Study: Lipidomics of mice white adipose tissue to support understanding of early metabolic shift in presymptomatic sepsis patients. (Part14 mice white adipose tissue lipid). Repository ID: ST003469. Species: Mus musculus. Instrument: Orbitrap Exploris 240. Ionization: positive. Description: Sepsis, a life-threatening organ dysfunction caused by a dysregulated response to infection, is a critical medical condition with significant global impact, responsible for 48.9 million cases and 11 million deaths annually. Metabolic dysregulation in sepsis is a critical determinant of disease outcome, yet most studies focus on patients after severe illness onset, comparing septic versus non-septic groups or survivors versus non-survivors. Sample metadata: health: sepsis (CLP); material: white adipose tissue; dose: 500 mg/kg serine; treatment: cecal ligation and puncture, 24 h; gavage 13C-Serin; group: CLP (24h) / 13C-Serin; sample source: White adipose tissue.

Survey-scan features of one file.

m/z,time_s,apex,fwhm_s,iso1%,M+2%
825.534,190,3.5e5,4,75,-
1306.094,190,3.5e5,4,-,-
503.326,190,3.3e5,4,-,-
1102.811,190,3.3e5,3,-,-
382.205,190,3.2e5,3,-,-
916.165,190,3.1e5,3,-,-
806.572,190,2.8e5,3,-,-
923.655,190,2.7e5,3,-,-
543.192,190,2.6e5,5,-,-
947.786,190,2.5e5,5,-,-
806.511,190,2.3e5,3,-,-
378.209,190,2.2e5,5,-,-
848.516,190,2.2e5,19,-,-
1107.792,190,2.0e5,4,-,-
495.229,190,1.9e5,8,-,-
679.519,191,1.3e6,5,44,-
203.086,191,6.0e5,9,-,-
690.140,191,4.4e5,5,57,49
453.253,191,3.8e5,5,-,-
779.442,191,3.3e5,6,-,-
725.610,191,3.1e5,3,-,-
1137.752,191,2.9e5,3,-,-
484.295,191,2.9e5,5,-,-
666.533,191,2.8e5,5,-,-
463.236,191,2.7e5,3,-,-
654.332,191,2.6e5,15,-,-
948.789,191,2.5e5,5,-,-
460.259,191,2.4e5,4,-,-
1372.997,191,2.4e5,4,-,-
339.183,191,2.3e5,5,-,-
718.501,191,2.2e5,6,52,-
267.268,191,2.1e5,5,-,-
1344.042,191,2.1e5,5,98,-
447.261,191,2.1e5,5,-,-
828.494,191,2.0e5,4,-,-
429.289,191,2.0e5,3,-,-
356.352,191,2.0e5,2,-,-
762.569,192,2.1e6,6,-,-
766.568,192,3.9e5,6,-,-
781.578,192,2.8e5,6,-,-
